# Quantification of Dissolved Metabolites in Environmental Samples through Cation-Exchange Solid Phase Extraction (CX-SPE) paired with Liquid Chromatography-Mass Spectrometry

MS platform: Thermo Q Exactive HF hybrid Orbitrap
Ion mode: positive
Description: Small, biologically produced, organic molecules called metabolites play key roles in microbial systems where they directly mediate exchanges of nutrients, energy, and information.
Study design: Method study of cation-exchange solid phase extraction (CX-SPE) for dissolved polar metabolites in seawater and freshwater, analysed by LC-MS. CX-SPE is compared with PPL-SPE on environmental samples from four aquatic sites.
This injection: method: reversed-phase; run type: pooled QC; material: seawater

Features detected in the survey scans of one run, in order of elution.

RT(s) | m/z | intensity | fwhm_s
513 | 95.050 | 4.2e5 | 4
514 | 237.091 | 1.1e5 | 4
514 | 255.102 | 8.1e4 | 3
514 | 191.107 | 6.1e4 | 8
514 | 199.169 | 4.6e4 | 9
514 | 201.560 | 7.2e4 | 9
514 | 268.180 | 6.7e4 | 4
514 | 284.041 | 3.5e5 | 12
514 | 246.149 | 6.6e4 | 3
515 | 102.088 | 4.5e4 | 8
515 | 341.232 | 5.5e4 | 5
515 | 345.170 | 5.5e4 | 4
516 | 376.270 | 2.5e5 | 5
516 | 277.216 | 8.7e4 | 6
516 | 295.227 | 1.7e5 | 6
516 | 311.185 | 1.4e5 | 8
516 | 142.034 | 1.4e5 | 195
517 | 102.092 | 2.4e5 | 8
517 | 156.991 | 1.7e5 | 24
517 | 271.003 | 1.4e5 | 9
517 | 217.122 | 4.5e4 | 7
517 | 245.175 | 9.2e4 | 3
517 | 323.222 | 4.7e4 | 13
518 | 125.038 | 1.5e5 | 261
518 | 335.128 | 6.9e4 | 3
518 | 241.086 | 6.1e4 | 33
519 | 478.171 | 1.5e5 | 4
520 | 450.140 | 2.9e5 | 4
520 | 269.154 | 1.5e5 | 3
520 | 455.095 | 8.3e4 | 4
520 | 178.991 | 7.3e4 | 252
520 | 109.042 | 5.9e4 | 29
520 | 351.217 | 5.5e4 | 4
520 | 216.096 | 1.3e5 | 19
520 | 188.561 | 4.5e4 | 7
521 | 222.493 | 7.2e4 | 8
521 | 382.057 | 5.0e4 | 5
522 | 277.180 | 5.4e4 | 5
522 | 188.563 | 3.9e5 | 14
522 | 183.080 | 8.2e4 | 2
522 | 219.607 | 4.9e4 | 3
523 | 238.123 | 9.0e4 | 3
523 | 319.133 | 6.8e4 | 4
523 | 277.084 | 1.4e5 | 3
523 | 375.102 | 1.3e5 | 3
523 | 188.055 | 1.1e5 | 3
523 | 380.081 | 8.7e4 | 3
523 | 300.160 | 6.4e4 | 2
523 | 470.233 | 5.8e4 | 4
523 | 209.060 | 5.2e4 | 3
523 | 198.185 | 4.5e4 | 7
524 | 343.296 | 1.2e5 | 3
524 | 418.238 | 5.7e4 | 7
524 | 153.033 | 1.0e5 | 281
524 | 291.136 | 7.7e4 | 3
525 | 314.212 | 3.5e5 | 6
525 | 270.157 | 2.2e5 | 6
525 | 286.180 | 1.2e5 | 5
525 | 95.050 | 4.4e5 | 22
525 | 432.238 | 6.1e4 | 3
525 | 111.522 | 5.6e4 | 5
525 | 227.136 | 2.7e5 | 3
525 | 279.232 | 2.2e5 | 3
525 | 355.246 | 7.9e4 | 3
525 | 206.622 | 6.2e4 | 4
525 | 334.144 | 5.2e4 | 6
525 | 387.181 | 4.5e4 | 3
526 | 297.243 | 2.9e5 | 3
526 | 114.039 | 5.1e4 | 13
526 | 412.237 | 4.8e4 | 3
526 | 350.290 | 4.7e4 | 3
526 | 404.207 | 4.6e4 | 3
526 | 247.133 | 2.4e5 | 3
526 | 315.253 | 1.1e5 | 3
527 | 253.086 | 4.4e5 | 3
527 | 207.560 | 1.3e5 | 3
527 | 167.070 | 1.1e5 | 16
527 | 335.128 | 1.0e5 | 3
527 | 373.086 | 6.8e4 | 3
527 | 195.102 | 3.3e5 | 16
528 | 188.563 | 3.3e5 | 2
528 | 124.041 | 1.3e5 | 184
528 | 209.077 | 9.1e4 | 7
528 | 426.207 | 6.0e4 | 4
528 | 196.105 | 4.6e4 | 15
528 | 102.092 | 2.4e5 | 8
529 | 353.215 | 8.6e4 | 3
529 | 216.096 | 1.2e5 | 11
530 | 230.248 | 1.2e5 | 8
530 | 224.201 | 5.6e4 | 4
531 | 399.210 | 1.6e5 | 3
531 | 109.524 | 4.6e4 | 35
531 | 331.191 | 1.3e5 | 3
531 | 209.077 | 1.0e5 | 6
532 | 308.259 | 1.1e5 | 11
532 | 304.010 | 5.3e4 | 7
532 | 249.131 | 5.9e4 | 3
533 | 376.270 | 7.0e4 | 5
533 | 141.984 | 5.8e4 | 52
534 | 340.156 | 5.2e4 | 7
